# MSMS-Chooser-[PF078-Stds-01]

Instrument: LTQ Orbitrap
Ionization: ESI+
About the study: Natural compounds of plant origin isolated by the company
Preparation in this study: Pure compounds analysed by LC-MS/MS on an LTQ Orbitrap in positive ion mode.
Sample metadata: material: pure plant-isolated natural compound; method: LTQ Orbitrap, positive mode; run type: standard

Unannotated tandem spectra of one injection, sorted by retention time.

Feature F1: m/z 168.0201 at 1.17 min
- large, >15%: 78.014, 62.991, 108.016, 134.956, 150.951, 79.022, 138.018, 152.967, 61.011, 144.988, 123.991
- small, <15%: 114.986, 129.012, 99.011, 134.920, 62.019, 131.007, 80.010, 90.948, 72.938, 152.930, 89.940, 64.986, 145.986, 81.017, 102.948, 56.943, 71.930

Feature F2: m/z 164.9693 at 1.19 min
- large, >15%: 114.986, 79.022, 123.991, 62.019, 144.988, 84.960, 150.951, 134.920
- small, <15%: 86.956, 149.943, 105.981, 122.993, 61.011, 67.896

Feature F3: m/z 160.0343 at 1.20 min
- large, >15%: 81.017, 79.022, 82.021, 80.025, 80.021
- small, <15%: 118.001, 116.005, 63.998, 72.081, 86.004, 55.935

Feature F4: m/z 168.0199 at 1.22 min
- large, >15%: 78.014, 108.016, 62.991, 79.022, 150.951, 134.956, 138.018, 61.011, 152.966, 144.988, 134.920
- small, <15%: 99.011, 131.007, 114.986, 129.013, 123.991, 62.019, 152.930, 72.938, 136.952, 80.010, 90.948, 89.940, 71.930, 145.985, 152.946, 108.958, 77.049

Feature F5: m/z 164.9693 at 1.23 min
- large, >15%: 123.991, 114.986, 79.022, 62.019, 84.960, 150.951, 144.988, 134.920
- small, <15%: 152.930, 86.956, 113.989, 105.981, 102.970, 156.883, 57.025

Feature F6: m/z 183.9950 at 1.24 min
- large, >15%: 161.002, 79.022, 123.991, 114.986, 62.019, 144.987, 168.962
- small, <15%: 150.951, 134.919, 167.954

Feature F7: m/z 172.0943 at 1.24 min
- large, >15%: 172.094, 148.977, 130.966, 94.032
- small, <15%: 107.950, 89.940, 105.935, 132.885, 123.077

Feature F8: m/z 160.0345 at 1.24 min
- large, >15%: 81.018, 79.022, 82.021, 80.025, 80.021
- small, <15%: 118.002, 116.005, 72.081, 113.964, 65.994, 63.998, 108.996, 117.003, 131.975, 127.006, 55.935, 88.000

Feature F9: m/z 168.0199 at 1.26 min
- large, >15%: 78.014, 108.016, 62.991, 79.022, 134.956, 150.951, 138.018, 61.011, 144.988, 152.967, 134.920, 114.986, 123.991
- small, <15%: 129.013, 152.930, 62.019, 131.007, 80.010, 99.011, 72.938, 89.940, 136.952, 64.986, 90.948, 125.989, 71.930, 159.007, 63.998

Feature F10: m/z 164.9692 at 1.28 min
- large, >15%: 123.991, 114.986, 79.022, 62.019, 84.960, 150.951, 144.988
- small, <15%: 134.919, 86.956, 102.970, 56.073, 60.931

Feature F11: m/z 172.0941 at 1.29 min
- large, >15%: 172.094, 148.977, 94.032, 130.966
- small, <15%: 89.940, 71.930, 104.086, 125.961

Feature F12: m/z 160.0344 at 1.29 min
- large, >15%: 81.017, 79.022, 82.021, 80.025, 80.021
- small, <15%: 118.001, 116.005, 72.081, 65.994, 55.935, 63.998, 117.003, 108.996, 129.952

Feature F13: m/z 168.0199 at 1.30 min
- large, >15%: 78.014, 108.017, 62.991, 79.022, 134.956, 150.951, 138.018, 61.011, 152.967, 144.988, 134.920, 114.986
- small, <15%: 123.991, 129.013, 152.930, 99.011, 62.019, 72.938, 80.010, 159.007, 131.007, 90.948, 116.909, 145.987, 71.930, 98.915, 152.947

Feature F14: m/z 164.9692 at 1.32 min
- large, >15%: 114.986, 79.022, 123.991, 62.019, 84.960, 144.988, 150.951, 134.920
- small, <15%: 152.930, 85.030, 61.011, 76.945

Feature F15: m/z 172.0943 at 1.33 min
- large, >15%: 172.094, 148.977, 94.032
- small, <15%: 130.967, 89.940, 107.951, 125.961, 128.950, 100.881, 66.080, 82.022

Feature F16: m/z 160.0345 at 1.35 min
- large, >15%: 81.017, 79.022, 82.021, 80.025, 80.021
- small, <15%: 118.002, 116.005, 63.998, 72.081, 65.994, 55.935, 113.964, 108.996, 90.948, 63.007, 88.001, 119.000, 63.931

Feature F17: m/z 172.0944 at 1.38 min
- large, >15%: 172.094, 148.977, 130.966, 94.032, 89.940, 125.961
- small, <15%: 150.014, 107.951, 71.930, 84.960, 75.931

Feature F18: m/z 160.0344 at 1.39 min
- large, >15%: 81.017, 79.022, 82.021, 80.025, 80.021
- small, <15%: 118.002, 116.005, 72.081, 65.994, 113.963, 63.998, 55.935, 131.974, 127.006, 107.001, 62.014, 94.133

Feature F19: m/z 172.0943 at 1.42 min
- large, >15%: 172.094, 148.977, 130.966, 94.032
- small, <15%: 107.951, 89.940, 150.014, 128.951, 71.930, 125.961, 95.034, 166.087, 51.991

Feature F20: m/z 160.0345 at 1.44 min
- large, >15%: 81.017, 79.022, 80.025, 82.021, 80.021
- small, <15%: 116.005, 118.002, 72.081, 65.994, 108.996, 55.935, 107.000, 117.003, 113.963, 131.975, 63.007, 129.952, 68.072, 90.948, 62.015, 57.926

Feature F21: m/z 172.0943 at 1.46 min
- large, >15%: 172.094, 148.977, 130.966, 89.940, 94.032
- small, <15%: 125.961, 107.951, 142.112, 150.014, 158.163, 132.133, 73.955

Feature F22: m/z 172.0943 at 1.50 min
- large, >15%: 172.094, 148.977, 94.032, 130.966, 89.940
- small, <15%: 107.951, 150.014, 84.960, 125.961, 128.950, 130.958, 88.105

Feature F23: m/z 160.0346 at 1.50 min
- large, >15%: 81.017, 79.022, 80.025, 82.021, 80.021, 116.005
- small, <15%: 72.081, 118.002, 113.964, 65.994, 55.935, 107.000, 92.007, 56.935, 131.974, 129.953, 126.129, 147.962, 63.998, 83.961, 88.892, 117.002, 61.011, 115.998

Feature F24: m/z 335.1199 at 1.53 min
- large, >15%: 257.105, 84.960, 275.116, 239.095, 102.970
- small, <15%: 335.120, 221.085, 120.981, 162.973, 137.132, 81.070, 180.984

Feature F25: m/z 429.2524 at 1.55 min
- large, >15%: 257.106, 275.117, 84.960, 239.095
- small, <15%: 102.970, 429.252, 221.085, 120.981, 81.070

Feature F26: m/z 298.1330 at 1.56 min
- large, >15%: 84.960, 257.106, 275.116, 239.095
- small, <15%: 102.970, 81.070, 221.085, 90.977, 120.981, 92.010, 137.133, 229.110, 133.096, 213.944, 65.997

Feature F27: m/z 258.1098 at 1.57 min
- large, >15%: 84.960, 258.109, 102.971, 134.956, 240.100, 196.957
- small, <15%: 197.958, 85.964, 179.948, 150.951, 135.958, 197.975, 82.074, 178.946, 101.950, 198.955, 120.981, 180.942, 152.951, 183.067, 80.078, 80.019, 89.903, 154.966

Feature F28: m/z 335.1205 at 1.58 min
- large, >15%: 84.960, 257.106, 275.116, 239.095, 102.970
- small, <15%: 335.119, 221.085, 120.981, 180.984, 81.070, 162.973, 137.132

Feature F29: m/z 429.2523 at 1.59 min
- large, >15%: 257.106, 275.116, 84.960, 239.096, 102.970
- small, <15%: 429.253, 221.085, 120.981, 275.085, 81.070, 61.934, 314.957, 408.169

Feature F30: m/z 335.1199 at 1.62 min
- large, >15%: 257.106, 84.960, 275.116, 239.096, 102.971
- small, <15%: 335.119, 81.070, 221.085, 180.984, 120.980, 162.974, 275.148, 92.004, 137.133, 190.026, 57.989

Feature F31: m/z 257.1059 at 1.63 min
- large, >15%: 196.956, 134.956, 178.946, 150.951, 152.967, 84.960, 168.962, 257.106
- small, <15%: 79.022, 102.970, 61.011, 89.940, 72.938, 239.096, 90.948, 140.069, 107.950, 136.952, 191.073, 228.184, 95.086, 140.975, 56.943, 147.849, 118.942

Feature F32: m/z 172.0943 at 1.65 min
- large, >15%: 172.094, 148.977, 94.032
- small, <15%: 130.966, 89.940, 107.950, 84.960, 150.013, 125.961, 72.937, 71.929, 149.982

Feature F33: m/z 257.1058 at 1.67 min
- large, >15%: 134.956, 196.956, 178.946, 150.951, 152.967, 168.961
- small, <15%: 84.960, 257.106, 61.011, 89.940, 118.942, 79.022, 72.938, 90.948, 102.970, 117.916, 180.930, 169.938

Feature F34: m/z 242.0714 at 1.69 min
- large, >15%: 84.960, 180.984, 181.987, 162.973, 163.977
- small, <15%: 85.963, 182.980, 102.970, 199.998, 87.056

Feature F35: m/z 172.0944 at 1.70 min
- large, >15%: 172.094, 148.977, 130.966, 94.032
- small, <15%: 89.940, 107.951, 125.961, 150.014, 71.930, 59.074

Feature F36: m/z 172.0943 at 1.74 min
- large, >15%: 172.094, 148.977, 130.966, 89.940, 94.032
- small, <15%: 107.951, 150.014, 125.961, 128.014, 76.871, 50.904

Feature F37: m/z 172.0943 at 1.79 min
- large, >15%: 172.094, 148.977, 130.967, 94.032
- small, <15%: 89.940, 107.950, 150.014, 125.961, 84.960, 169.221, 68.975

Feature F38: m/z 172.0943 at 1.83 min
- large, >15%: 172.094, 148.977, 94.032, 89.940, 130.966
- small, <15%: 150.014, 107.950, 125.961, 113.964, 109.026, 71.930, 89.070, 50.028

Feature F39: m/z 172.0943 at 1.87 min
- large, >15%: 172.094, 148.977, 130.966, 89.940
- small, <15%: 94.032, 107.950, 125.961, 150.014, 122.019, 71.930, 84.960, 153.997

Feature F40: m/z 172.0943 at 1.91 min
- large, >15%: 172.094, 148.977, 94.033
- small, <15%: 130.966, 89.940, 107.950, 125.961, 150.014, 122.019, 170.189, 97.046, 61.075, 61.944

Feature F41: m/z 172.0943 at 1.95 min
- large, >15%: 172.094, 148.977, 130.966, 89.940, 94.033
- small, <15%: 150.014, 125.960, 107.950, 122.019, 92.004, 96.111, 72.938, 51.041

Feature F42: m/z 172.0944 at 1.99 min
- large, >15%: 172.094, 148.977, 130.966, 89.940, 94.032, 107.950
- small, <15%: 150.014, 122.019, 125.961, 84.960, 99.987, 117.003, 107.943, 79.885

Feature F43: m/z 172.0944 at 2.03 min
- large, >15%: 172.094, 148.977, 130.966, 94.032
- small, <15%: 89.940, 107.950, 150.014, 125.961, 71.930, 122.019

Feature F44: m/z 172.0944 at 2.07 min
- large, >15%: 172.094, 148.977, 130.966, 89.940, 94.032, 107.950
- small, <15%: 150.014, 125.961, 122.019, 128.951, 71.930, 84.960, 65.882

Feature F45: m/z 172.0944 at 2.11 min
- large, >15%: 172.094, 148.977, 130.967, 89.940, 94.032
- small, <15%: 150.014, 107.950, 125.961, 122.020, 71.930, 84.960, 69.921

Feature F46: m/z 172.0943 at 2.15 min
- large, >15%: 172.094, 148.977, 130.966, 89.940, 94.032
- small, <15%: 107.950, 150.014, 125.961, 122.019, 71.930, 105.935, 108.064, 169.043, 90.893

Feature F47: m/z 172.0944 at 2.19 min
- large, >15%: 172.094, 148.977, 130.966, 89.940, 94.032, 107.950
- small, <15%: 150.014, 125.961, 122.019, 71.930, 72.937, 103.062, 66.026, 61.933

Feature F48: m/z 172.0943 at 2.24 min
- large, >15%: 172.094, 148.977, 130.966, 89.940, 150.014
- small, <15%: 94.032, 107.951, 125.961, 122.019, 84.960, 128.951, 71.930, 149.977, 60.037, 77.957, 57.055

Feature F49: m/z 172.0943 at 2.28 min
- large, >15%: 172.094, 148.977, 150.014, 94.032, 130.966, 89.940
- small, <15%: 107.950, 125.961, 84.960, 122.019, 92.010, 71.930, 83.990, 73.966, 71.070, 54.964

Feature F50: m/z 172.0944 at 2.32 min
- large, >15%: 172.094, 148.977, 130.966, 94.032
- small, <15%: 107.951, 150.014, 89.940, 125.961, 122.019, 128.951, 92.005, 71.930, 65.946

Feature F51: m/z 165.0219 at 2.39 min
- large, >15%: 163.039, 84.960, 152.989, 134.979, 56.965, 79.022, 86.956, 123.991
- small, <15%: 102.971, 70.981, 114.986, 150.951, 62.019, 61.011, 65.983
